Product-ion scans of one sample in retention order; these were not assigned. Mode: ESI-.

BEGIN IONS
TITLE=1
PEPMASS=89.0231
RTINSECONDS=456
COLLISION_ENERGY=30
59.013 100
71.013 43
72.753 5
50.074 5
86.597 5
END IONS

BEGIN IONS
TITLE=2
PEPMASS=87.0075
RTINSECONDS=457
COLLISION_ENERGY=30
87.008 100
72.992 10
59.012 4
75.393 2
75.269 2
END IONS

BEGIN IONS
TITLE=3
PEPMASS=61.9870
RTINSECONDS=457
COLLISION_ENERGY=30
61.987 100
END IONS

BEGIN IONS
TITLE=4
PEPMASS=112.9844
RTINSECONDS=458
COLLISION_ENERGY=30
85.028 100
91.219 64
52.066 64
84.123 63
95.941 55
END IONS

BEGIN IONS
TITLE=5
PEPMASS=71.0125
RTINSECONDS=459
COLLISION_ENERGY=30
71.013 100
54.584 2
END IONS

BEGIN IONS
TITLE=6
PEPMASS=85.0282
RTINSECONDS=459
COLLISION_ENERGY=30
85.028 100
63.480 4
60.053 3
END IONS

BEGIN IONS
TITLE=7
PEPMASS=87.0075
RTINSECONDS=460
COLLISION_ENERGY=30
87.008 100
72.992 9
59.013 8
65.984 2
END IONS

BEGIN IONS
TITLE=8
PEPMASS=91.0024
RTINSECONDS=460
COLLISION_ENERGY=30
75.581 100
66.096 91
END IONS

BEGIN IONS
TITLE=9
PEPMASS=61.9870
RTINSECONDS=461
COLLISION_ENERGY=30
61.987 100
END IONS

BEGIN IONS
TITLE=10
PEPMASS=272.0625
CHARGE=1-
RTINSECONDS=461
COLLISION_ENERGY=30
61.987 100
END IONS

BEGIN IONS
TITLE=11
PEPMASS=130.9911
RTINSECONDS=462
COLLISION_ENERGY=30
61.987 100
130.991 3
END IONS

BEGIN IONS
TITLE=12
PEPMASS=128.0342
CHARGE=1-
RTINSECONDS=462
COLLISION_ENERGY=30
128.034 100
59.190 2
62.138 2
76.385 2
105.537 2
121.277 2
90.539 2
END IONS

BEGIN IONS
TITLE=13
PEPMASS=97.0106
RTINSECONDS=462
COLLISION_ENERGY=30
69.016 100
78.958 88
69.850 22
67.459 22
85.672 20
54.358 20
57.818 20
END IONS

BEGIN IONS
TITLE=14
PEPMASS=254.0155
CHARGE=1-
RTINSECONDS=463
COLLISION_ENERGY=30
61.987 100
END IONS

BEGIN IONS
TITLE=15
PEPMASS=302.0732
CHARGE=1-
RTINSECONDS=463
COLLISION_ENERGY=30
61.987 100
END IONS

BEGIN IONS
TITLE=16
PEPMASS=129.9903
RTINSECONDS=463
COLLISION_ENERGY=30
61.987 100
END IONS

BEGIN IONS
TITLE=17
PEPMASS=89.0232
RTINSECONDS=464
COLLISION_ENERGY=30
89.023 100
71.013 28
59.013 14
85.434 6
50.443 6
END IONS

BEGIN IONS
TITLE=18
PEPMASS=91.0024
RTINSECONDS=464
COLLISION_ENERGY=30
76.305 100
77.676 96
END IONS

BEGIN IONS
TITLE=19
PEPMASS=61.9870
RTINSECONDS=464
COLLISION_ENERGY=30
61.987 100
END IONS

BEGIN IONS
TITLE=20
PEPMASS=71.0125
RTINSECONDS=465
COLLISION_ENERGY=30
71.013 100
END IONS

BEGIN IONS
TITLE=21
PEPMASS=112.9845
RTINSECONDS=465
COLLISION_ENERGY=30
85.028 100
83.883 59
95.636 49
71.621 48
END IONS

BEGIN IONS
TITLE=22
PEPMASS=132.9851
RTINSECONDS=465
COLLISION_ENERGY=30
115.003 100
71.013 58
72.992 12
89.023 8
END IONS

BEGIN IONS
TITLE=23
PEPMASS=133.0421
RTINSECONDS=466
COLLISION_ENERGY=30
115.003 100
71.013 55
72.992 14
89.023 9
END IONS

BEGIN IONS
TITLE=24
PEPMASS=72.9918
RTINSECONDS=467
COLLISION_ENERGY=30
72.992 100
END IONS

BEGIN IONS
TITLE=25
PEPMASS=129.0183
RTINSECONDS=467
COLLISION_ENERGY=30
60.872 100
END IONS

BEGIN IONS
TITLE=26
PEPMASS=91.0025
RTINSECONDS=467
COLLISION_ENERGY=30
72.992 100
85.148 69
74.899 66
85.444 62
76.299 59
68.623 59
75.185 57
END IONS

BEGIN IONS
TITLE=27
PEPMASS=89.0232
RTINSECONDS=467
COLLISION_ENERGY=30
89.023 100
59.012 9
71.013 7
63.811 5
END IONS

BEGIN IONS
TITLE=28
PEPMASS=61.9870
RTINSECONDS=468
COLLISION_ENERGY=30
61.987 100
END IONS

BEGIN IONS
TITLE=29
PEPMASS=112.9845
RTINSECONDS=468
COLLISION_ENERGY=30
85.028 100
53.940 95
86.892 76
END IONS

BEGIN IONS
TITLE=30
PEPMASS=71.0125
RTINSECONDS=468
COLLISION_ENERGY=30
71.013 100
52.453 9
50.047 7
END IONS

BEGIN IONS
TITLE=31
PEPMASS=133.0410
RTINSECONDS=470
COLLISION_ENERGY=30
115.003 100
71.013 62
72.992 11
89.023 8
END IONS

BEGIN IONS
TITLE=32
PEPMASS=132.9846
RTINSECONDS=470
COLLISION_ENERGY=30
115.003 100
71.013 63
72.992 12
89.023 8
END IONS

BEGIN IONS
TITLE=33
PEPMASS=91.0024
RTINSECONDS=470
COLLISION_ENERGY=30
72.992 100
80.745 52
END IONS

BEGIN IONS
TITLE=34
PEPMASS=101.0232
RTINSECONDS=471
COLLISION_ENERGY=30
73.028 100
52.454 54
END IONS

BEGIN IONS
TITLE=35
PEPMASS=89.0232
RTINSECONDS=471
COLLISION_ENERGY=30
89.023 100
72.201 7
71.271 7
60.009 6
60.612 6
76.025 6
END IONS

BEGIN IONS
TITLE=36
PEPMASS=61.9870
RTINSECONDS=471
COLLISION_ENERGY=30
61.987 100
END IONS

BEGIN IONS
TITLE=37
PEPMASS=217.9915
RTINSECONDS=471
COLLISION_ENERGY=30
133.013 100
115.003 21
71.012 4
72.992 2
END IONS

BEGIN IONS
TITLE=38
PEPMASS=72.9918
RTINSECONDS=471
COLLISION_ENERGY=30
72.992 100
62.757 8
END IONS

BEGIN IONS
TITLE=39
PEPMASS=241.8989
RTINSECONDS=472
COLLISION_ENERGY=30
61.987 100
103.919 67
56.151 54
67.149 53
78.149 51
50.525 50
56.984 49
141.301 49
94.176 46
61.457 46
END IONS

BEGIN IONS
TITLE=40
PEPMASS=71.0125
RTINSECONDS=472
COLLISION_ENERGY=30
71.013 100
55.258 10
62.253 8
53.662 7
END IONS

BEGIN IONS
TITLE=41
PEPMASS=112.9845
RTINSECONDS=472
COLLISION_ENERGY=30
64.854 100
55.588 89
93.794 82
71.504 81
58.683 81
END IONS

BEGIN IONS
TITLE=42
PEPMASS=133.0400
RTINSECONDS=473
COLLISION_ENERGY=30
115.003 100
71.013 58
72.992 10
89.023 7
END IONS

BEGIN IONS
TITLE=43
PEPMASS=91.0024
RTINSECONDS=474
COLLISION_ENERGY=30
72.992 100
65.527 63
60.025 61
78.193 46
END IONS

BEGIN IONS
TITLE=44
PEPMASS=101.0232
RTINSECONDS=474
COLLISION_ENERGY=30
73.028 100
101.023 35
98.916 23
END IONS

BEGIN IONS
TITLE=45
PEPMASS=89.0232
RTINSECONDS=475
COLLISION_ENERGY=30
89.023 100
59.013 9
78.730 7
81.911 6
83.700 6
END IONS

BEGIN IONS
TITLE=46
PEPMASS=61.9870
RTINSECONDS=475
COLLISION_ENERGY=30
61.987 100
END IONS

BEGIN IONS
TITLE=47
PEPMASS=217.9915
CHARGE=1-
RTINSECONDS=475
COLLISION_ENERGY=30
133.013 100
115.003 20
71.013 3
END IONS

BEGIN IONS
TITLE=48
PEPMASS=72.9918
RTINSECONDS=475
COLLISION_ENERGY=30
72.992 100
51.761 8
66.750 8
END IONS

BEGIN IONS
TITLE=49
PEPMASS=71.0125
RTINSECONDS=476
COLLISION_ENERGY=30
71.013 100
END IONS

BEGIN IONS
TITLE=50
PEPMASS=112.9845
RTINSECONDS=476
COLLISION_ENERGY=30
61.463 100
56.347 92
51.727 87
107.780 85
86.917 80
83.105 79
END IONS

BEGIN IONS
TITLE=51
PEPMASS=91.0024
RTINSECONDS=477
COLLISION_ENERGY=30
66.607 100
71.427 96
66.732 89
END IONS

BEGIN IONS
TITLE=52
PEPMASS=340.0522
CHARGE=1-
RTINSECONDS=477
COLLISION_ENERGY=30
61.987 100
END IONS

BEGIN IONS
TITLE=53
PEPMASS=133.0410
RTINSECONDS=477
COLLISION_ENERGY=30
115.003 100
71.013 59
72.992 13
89.023 8
END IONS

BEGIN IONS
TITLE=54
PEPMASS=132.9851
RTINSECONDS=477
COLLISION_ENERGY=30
115.003 100
71.013 62
72.992 11
89.023 9
END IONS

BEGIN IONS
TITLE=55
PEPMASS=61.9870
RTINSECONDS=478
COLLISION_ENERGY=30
61.987 100
END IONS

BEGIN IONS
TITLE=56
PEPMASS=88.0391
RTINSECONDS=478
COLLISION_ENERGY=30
88.039 100
71.012 1
END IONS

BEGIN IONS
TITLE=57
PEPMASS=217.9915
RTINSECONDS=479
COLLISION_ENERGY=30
133.013 100
115.003 19
72.992 4
61.987 4
71.013 4
END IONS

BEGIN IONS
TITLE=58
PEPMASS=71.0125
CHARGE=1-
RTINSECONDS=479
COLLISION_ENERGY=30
71.013 100
60.685 5
53.160 4
END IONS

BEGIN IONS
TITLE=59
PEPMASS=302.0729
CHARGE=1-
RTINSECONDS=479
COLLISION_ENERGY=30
61.987 100
END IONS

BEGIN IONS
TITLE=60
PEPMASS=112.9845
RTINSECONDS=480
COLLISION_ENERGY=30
85.029 100
69.098 89
94.013 88
60.975 78
END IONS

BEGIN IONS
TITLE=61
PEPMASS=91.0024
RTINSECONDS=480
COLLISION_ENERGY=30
67.334 100
END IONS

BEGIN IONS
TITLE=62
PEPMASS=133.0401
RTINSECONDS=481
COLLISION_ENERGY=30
115.003 100
71.013 60
72.992 14
89.023 8
END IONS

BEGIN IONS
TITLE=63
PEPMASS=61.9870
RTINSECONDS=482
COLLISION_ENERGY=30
61.987 100
END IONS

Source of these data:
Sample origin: Arabidopsis thaliana
Acquired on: Thermo Q Exactive HF hybrid Orbitrap
Sample: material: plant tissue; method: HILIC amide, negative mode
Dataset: Arabidopsis Nit1 knockout metabolomics
